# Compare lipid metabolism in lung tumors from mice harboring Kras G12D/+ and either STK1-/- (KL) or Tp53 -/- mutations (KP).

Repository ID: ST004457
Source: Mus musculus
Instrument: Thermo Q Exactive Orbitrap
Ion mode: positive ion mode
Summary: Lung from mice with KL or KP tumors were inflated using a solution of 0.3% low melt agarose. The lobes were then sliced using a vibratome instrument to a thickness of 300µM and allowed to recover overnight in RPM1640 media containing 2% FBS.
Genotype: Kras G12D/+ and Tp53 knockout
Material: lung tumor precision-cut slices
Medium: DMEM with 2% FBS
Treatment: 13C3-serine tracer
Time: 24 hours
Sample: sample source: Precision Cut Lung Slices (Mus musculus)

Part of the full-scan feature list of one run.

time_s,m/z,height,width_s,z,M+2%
810,782.606,5.9e6,10,-,-
810,607.469,3.3e6,5,-,-
810,758.605,2.0e6,10,1,-
810,651.553,1.4e6,6,1,-
810,821.742,9.6e5,15,-,-
810,839.554,8.4e5,8,-,-
810,649.623,8.3e5,6,-,-
811,1160.002,5.4e6,4,1,28
811,978.848,2.2e6,38,-,-
811,1155.047,1.5e6,5,1,-
811,598.540,1.2e6,5,-,-
811,667.527,8.5e5,13,-,-
811,807.763,8.3e5,15,-,-
811,726.544,7.8e5,17,-,-
811,723.684,3.3e6,23,-,-
811,787.605,1.4e6,25,-,-
811,890.809,9.5e5,8,-,-
811,1425.252,9.2e5,5,-,-
811,906.791,9.1e5,13,1,-
811,646.548,8.0e5,4,-,-
811,860.806,7.5e5,12,1,-
811,1138.819,6.5e5,4,1,90
812,783.609,3.5e6,7,1,-
812,593.502,1.7e6,5,-,-
812,624.555,1.6e6,6,1,-
812,608.473,1.0e6,5,-,-
812,1629.323,8.8e5,8,1,-
812,589.518,8.5e5,7,-,-
812,808.665,7.1e5,5,-,-
812,954.715,6.6e5,5,-,-
812,888.801,3.7e6,24,-,-
812,527.503,3.0e6,6,1,-
812,913.841,2.8e6,30,-,-
812,544.530,2.0e6,5,1,-
812,792.567,1.0e6,42,-,-
812,797.652,7.5e5,8,-,-
812,809.626,6.2e5,13,-,-
813,509.493,4.5e6,5,1,-
813,818.654,4.2e6,9,1,-
813,818.683,2.6e6,5,1,-
813,625.632,1.2e6,5,-,-
813,600.519,1.0e6,5,-,-
813,624.628,9.6e5,5,-,-
813,844.606,8.8e5,7,-,-
813,938.792,8.6e5,16,-,-
813,794.571,6.3e5,12,-,-
813,722.680,6.0e6,22,-,-
813,917.700,2.8e6,14,1,25
813,725.396,2.5e6,6,1,-
813,858.678,7.4e5,7,1,-
813,1424.248,6.3e5,7,-,-
814,712.587,1.8e6,12,-,-
814,745.594,7.2e5,10,-,-
814,861.763,6.7e5,13,-,-
814,889.804,2.7e6,18,-,-
814,914.844,1.0e6,23,-,-
814,987.905,7.9e5,7,-,-
814,934.815,6.9e5,14,-,-
814,762.636,6.6e5,6,-,-
814,840.574,6.5e5,15,-,-
814,1652.376,6.4e5,6,1,-
815,974.750,6.3e6,6,1,31
815,642.578,1.1e6,5,-,-
815,1050.772,1.1e6,5,1,-
815,926.780,8.5e5,12,1,-
815,956.739,7.8e5,5,1,-
816,668.654,3.4e6,6,1,21
816,835.716,1.3e6,7,-,-
816,794.643,1.3e6,16,1,-
816,852.690,9.8e5,5,-,-
816,880.775,6.1e6,23,-,-
816,905.757,1.0e6,12,-,-
816,713.591,9.3e5,9,-,-
816,941.835,8.6e5,28,-,-
816,579.582,7.5e5,6,-,-
816,834.679,7.1e5,6,-,-
817,861.681,4.2e6,7,1,23
817,850.669,3.8e6,9,1,-
817,647.500,2.5e6,6,-,-
817,650.644,2.2e6,5,1,50
817,568.529,2.1e6,5,1,-
817,932.806,1.7e6,28,1,-
817,910.776,9.4e5,19,-,-
817,878.665,8.1e5,12,-,-
817,988.927,8.0e5,6,-,-
817,908.769,4.1e6,20,-,-
818,834.714,4.0e6,7,-,-
818,881.778,4.0e6,23,-,-
818,880.797,8.0e5,9,-,-
818,832.621,6.6e5,5,-,-
818,654.545,6.3e5,3,-,-
818,897.639,6.2e5,31,-,-
818,780.671,2.9e6,5,1,30
818,833.241,1.8e6,5,-,-
818,820.663,1.2e6,3,-,-
818,648.504,1.1e6,6,-,-
818,857.747,9.0e5,24,-,-
818,887.825,7.8e5,20,-,-
818,808.739,7.3e5,25,-,-
818,793.613,6.7e5,10,-,-
818,633.485,6.4e5,6,-,-
818,828.744,6.2e5,7,-,-
819,856.723,3.8e6,6,1,19
819,909.773,2.8e6,23,-,-
819,848.614,2.1e6,6,1,-
819,877.661,1.6e6,14,-,-
819,596.597,5.5e6,5,-,-
819,597.601,4.1e6,5,-,-
819,598.604,3.8e6,6,1,-
819,826.668,3.3e6,9,1,-
819,832.240,2.0e6,6,-,-
819,834.238,1.6e6,6,1,-
819,1548.335,6.5e5,6,-,-
820,595.529,5.3e6,6,1,13
820,1292.219,3.4e6,5,1,46
820,890.662,2.6e6,7,-,-
820,684.568,2.4e6,5,-,-
820,1314.201,2.4e6,5,1,44
820,705.661,1.9e6,7,1,-
820,1263.118,8.1e5,4,1,-
820,632.615,7.5e5,5,-,-
820,764.522,7.2e5,8,-,-
821,617.511,4.7e6,7,1,11
821,958.785,8.7e5,15,-,-
821,906.759,7.5e5,20,-,-
821,610.592,2.1e6,7,1,-
821,1501.347,9.8e5,6,1,-
822,859.726,2.8e6,6,1,31
822,891.667,1.7e6,7,-,-
822,685.572,1.1e6,5,-,-
822,853.795,6.4e6,26,-,-
822,570.545,2.6e6,8,-,-
822,645.545,1.6e6,6,-,-
822,1002.774,1.6e6,7,-,-
822,1076.789,1.2e6,6,1,-
822,844.606,6.4e5,6,-,-
823,825.619,4.9e6,6,-,-
823,640.623,4.0e6,5,1,13
823,535.508,3.0e6,8,1,-
823,874.631,2.8e6,5,1,24
823,871.714,1.8e6,19,-,-
823,864.645,1.6e6,6,1,-
823,825.700,1.2e6,3,-,-
823,824.696,1.1e6,6,-,-
823,831.694,6.3e5,11,-,-
823,553.519,2.7e6,10,1,-
824,918.684,8.2e5,5,-,-
824,881.800,7.1e5,14,-,-
824,794.605,6.2e5,8,-,-
824,804.694,5.7e6,7,1,-
824,837.682,5.6e6,8,1,-
824,826.623,1.4e6,4,-,-
824,1003.777,1.2e6,6,-,-
824,571.549,1.1e6,7,-,-
824,1617.381,6.6e5,4,-,-
825,823.665,3.4e6,8,1,-
825,669.545,2.2e6,6,1,-
825,651.534,1.8e6,5,1,-
825,854.798,1.2e6,25,-,-
825,725.700,1.0e6,25,-,-
825,639.475,8.1e5,4,-,-
825,623.501,4.7e6,7,1,-
825,916.678,4.7e6,9,1,-
825,878.759,3.1e6,18,-,-
825,691.527,1.3e6,7,1,-
825,814.632,6.9e5,16,-,-
826,914.723,1.9e6,12,-,-
826,609.601,7.5e5,7,-,-
826,756.552,7.1e5,37,-,-
827,622.613,3.6e6,6,-,-
827,609.524,2.8e6,6,1,-
827,624.620,2.1e6,5,1,-
827,590.587,1.9e6,6,1,-
827,896.636,1.1e6,18,-,-
827,700.550,1.1e6,5,-,-
827,1052.788,8.7e5,8,-,-
827,654.596,8.7e5,6,-,-
827,811.686,6.6e5,8,-,-
827,959.873,6.2e6,30,-,-
827,855.740,4.5e6,28,-,-
827,668.561,2.9e6,5,1,-
827,952.744,2.8e6,16,-,-
827,608.597,2.4e6,5,-,-
827,623.616,2.4e6,7,-,-
827,879.762,2.1e6,16,-,-
827,876.683,1.6e6,6,1,-
827,660.558,1.5e6,6,1,-
827,962.757,1.1e6,5,1,-
827,1053.793,9.8e5,5,-,-
827,772.665,8.2e5,11,-,-
827,849.681,7.3e5,13,-,-
828,864.707,2.8e6,11,1,-
828,740.522,1.6e6,8,1,-
828,778.691,1.4e6,15,-,-
828,665.490,1.3e6,6,1,-
828,968.718,1.0e6,18,-,-
828,883.793,6.5e5,4,-,-
828,732.590,2.6e6,6,1,-
828,915.726,1.3e6,10,-,-
828,849.764,6.7e5,14,-,-
829,956.863,6.6e6,23,-,-
829,827.636,4.6e6,8,1,-
829,852.638,2.8e6,6,1,-
829,856.744,2.7e6,27,-,-
829,838.712,2.1e6,6,1,-
829,599.503,1.4e6,15,-,-
829,963.887,8.3e5,17,-,-
829,872.614,8.0e5,5,-,-
829,688.621,6.9e5,6,-,-
829,960.876,3.2e6,28,1,-
829,967.715,1.2e6,16,-,-
829,779.695,8.7e5,15,-,-
830,724.697,1.3e6,21,-,-
830,594.545,7.0e6,6,1,8
830,808.621,5.7e6,7,1,-
830,949.795,5.3e6,21,-,-
830,1028.789,1.8e6,7,1,-
830,804.779,1.6e6,9,1,-
830,837.547,8.5e5,34,-,-
830,762.528,7.6e5,19,-,-
830,786.769,6.6e5,9,1,-
831,672.628,7.0e6,8,-,-
831,976.765,1.3e6,6,1,92
831,804.647,9.7e5,7,-,-
831,713.590,7.1e5,8,-,-
831,600.506,6.8e5,24,-,-
832,914.662,7.7e5,6,1,-
832,694.611,7.3e5,8,-,-
832,654.618,4.6e6,8,1,9
832,953.746,1.0e6,13,-,-
832,986.902,7.2e5,12,-,-
832,683.500,6.9e5,4,-,-
833,957.867,4.5e6,35,1,-
833,667.526,4.1e6,6,1,-
833,673.632,3.5e6,8,1,-
833,772.273,2.5e6,5,1,50
833,774.636,2.0e6,9,1,-
833,712.587,1.3e6,7,-,-
833,1005.868,1.2e6,20,-,-
833,656.561,6.8e5,5,-,-
833,951.740,4.0e6,17,-,-
833,916.832,2.6e6,29,1,22
833,903.784,1.1e6,14,-,-
833,987.904,7.4e5,22,-,-
834,878.729,6.0e6,13,-,-
834,836.760,3.5e6,16,-,-
834,585.524,3.5e6,6,1,-
834,600.556,2.1e6,6,-,-
834,631.556,1.1e6,6,-,-
834,929.756,2.9e6,14,-,-
834,984.895,1.8e6,29,-,-
834,859.794,1.8e6,17,-,-
834,900.647,1.2e6,6,1,-
834,928.775,1.1e6,16,-,-
834,611.540,1.1e6,6,-,-
834,653.551,1.1e6,12,-,-
834,789.547,9.1e5,16,-,-
834,676.550,7.0e5,6,-,-
835,625.517,4.6e6,6,1,-
835,643.527,4.2e6,8,1,-
835,670.576,3.1e6,6,1,-
835,738.603,8.4e5,14,1,-
835,942.694,5.1e6,7,1,-
835,565.519,3.5e6,5,1,-
835,884.806,1.9e6,18,-,-
835,879.732,1.7e6,12,-,-
835,914.793,1.2e6,10,-,-
835,802.703,1.0e6,4,-,-
835,601.559,8.8e5,5,-,-
835,962.883,8.6e5,18,-,-
835,606.544,8.2e5,8,-,-
836,950.817,6.0e6,19,1,26
836,758.605,5.3e6,8,1,13
836,858.790,2.7e6,20,-,-
836,621.546,2.3e6,8,1,-
836,800.698,1.8e6,5,-,-
836,929.779,6.7e5,12,-,-
836,752.712,6.5e5,10,-,-
836,945.731,8.4e5,13,-,-
836,863.697,7.1e5,4,-,-
837,728.634,1.9e6,13,1,-
837,885.810,1.3e6,21,-,-
837,902.781,1.3e6,16,-,-
837,837.765,7.7e5,11,-,-
837,938.818,6.4e5,18,-,-
837,930.760,1.8e6,16,1,-
837,810.638,1.5e6,7,1,-
837,836.797,9.2e5,28,-,-
837,890.844,7.2e5,27,-,-
838,561.524,6.8e6,5,1,-
838,844.724,4.0e6,7,1,-
838,890.722,3.4e6,14,1,-
838,893.700,2.2e6,12,-,-
838,977.835,2.1e6,21,-,-
838,800.653,2.0e6,9,1,-
838,652.551,1.9e6,6,-,-
838,938.853,1.7e6,20,1,-
838,830.663,1.3e6,10,1,-
838,985.899,1.1e6,25,-,-
838,944.701,1.1e6,7,-,-
838,915.796,8.5e5,15,-,-
838,1006.875,6.6e5,13,-,-
838,616.602,6.5e6,6,1,-
838,970.785,3.7e6,24,-,-
838,670.610,2.0e6,5,-,-
838,523.472,2.0e6,12,1,-
838,671.614,1.6e6,5,1,-
838,836.543,1.2e6,43,-,-
838,806.760,9.6e5,20,-,-
838,523.508,7.0e5,7,-,-
839,776.652,4.5e6,8,1,20
839,834.789,3.9e6,31,-,-
839,631.621,1.0e6,12,-,-
839,876.645,3.1e6,6,1,22
840,853.687,1.4e6,9,-,-
840,963.856,1.2e6,14,-,-
840,861.773,6.4e5,14,-,-
840,688.587,5.7e6,8,1,11
840,971.788,2.8e6,16,-,-
840,692.655,2.8e6,7,1,-
840,799.748,2.2e6,15,-,-
840,714.603,1.6e6,9,1,-
840,671.561,1.2e6,7,1,-
840,853.714,8.9e5,7,1,-
841,684.649,1.7e6,7,1,-
841,760.622,1.4e6,7,1,-
841,1646.370,1.0e6,4,1,-
841,852.683,2.3e6,14,-,-
841,1624.388,1.6e6,5,1,-
841,850.653,1.3e6,6,1,-
842,614.623,6.6e5,4,-,-
843,650.645,5.0e6,4,1,40
843,822.754,2.5e6,12,-,-
843,835.793,2.4e6,31,-,-
843,651.532,1.9e6,4,1,-
843,889.840,1.7e6,20,-,-
843,642.618,1.4e6,6,1,-
843,1649.377,8.8e5,8,1,-
843,832.620,7.3e5,7,1,-
843,629.550,7.1e6,6,1,-
843,664.587,5.9e6,7,1,14
843,660.628,2.1e6,6,1,-
843,636.558,1.2e6,6,1,-
843,615.580,1.1e6,6,-,-
843,591.534,6.4e5,7,-,-
844,773.653,5.9e6,5,1,19
844,852.646,1.4e6,6,-,-
844,978.774,1.3e6,6,1,-
844,626.571,1.1e6,7,1,-
844,614.576,1.1e6,6,-,-
844,802.669,3.9e6,7,1,-
844,598.572,1.4e6,6,-,-
844,658.649,7.5e5,7,-,-
844,630.597,6.3e5,8,-,-
845,681.618,7.0e6,6,1,-
845,820.699,3.0e6,7,1,30
845,1629.395,6.4e5,5,-,-
845,877.664,6.9e5,5,-,-
845,676.660,6.6e5,6,-,-
846,784.622,1.4e6,8,-,-
846,595.559,7.3e5,6,-,-
846,855.662,6.6e5,7,-,-
846,860.694,7.7e5,10,-,-
846,683.625,7.3e5,7,-,-
846,1549.259,6.9e5,5,1,-
847,799.668,9.7e5,8,-,-
847,654.639,7.9e5,9,-,-
847,853.654,2.6e6,9,1,-
847,829.714,1.7e6,6,1,-
847,622.577,1.3e6,5,1,-
848,1657.410,3.4e6,6,1,34
848,826.667,1.4e6,9,1,-
848,838.631,1.3e6,6,1,-
848,1652.374,8.7e5,7,1,96
848,785.625,7.9e5,8,-,-
849,835.174,1.0e6,8,-,-
849,1023.882,6.6e5,9,-,-
849,831.720,8.5e5,7,-,-
850,1656.407,3.0e6,6,-,-
850,782.760,9.3e5,8,-,-
850,776.615,6.6e5,5,-,-
851,880.677,1.0e6,7,1,-
851,632.561,8.5e5,4,-,-
851,636.628,7.8e5,6,1,-
851,855.740,7.2e5,10,-,-
851,717.637,5.4e6,20,1,5
851,863.697,5.0e6,8,1,16
851,644.595,3.2e6,6,1,-
852,1004.788,1.4e6,7,1,25
852,580.602,7.7e5,4,-,-
852,945.717,6.6e5,10,-,-
852,586.591,1.2e6,5,1,-
852,1244.219,8.0e5,3,1,-
853,876.659,9.5e5,18,-,-
854,930.839,4.2e6,36,-,-
854,665.590,2.4e6,7,-,-
854,647.561,1.0e6,7,-,-
854,951.741,9.6e5,9,1,-
854,818.663,7.4e6,10,-,-
854,820.670,1.4e6,8,-,-
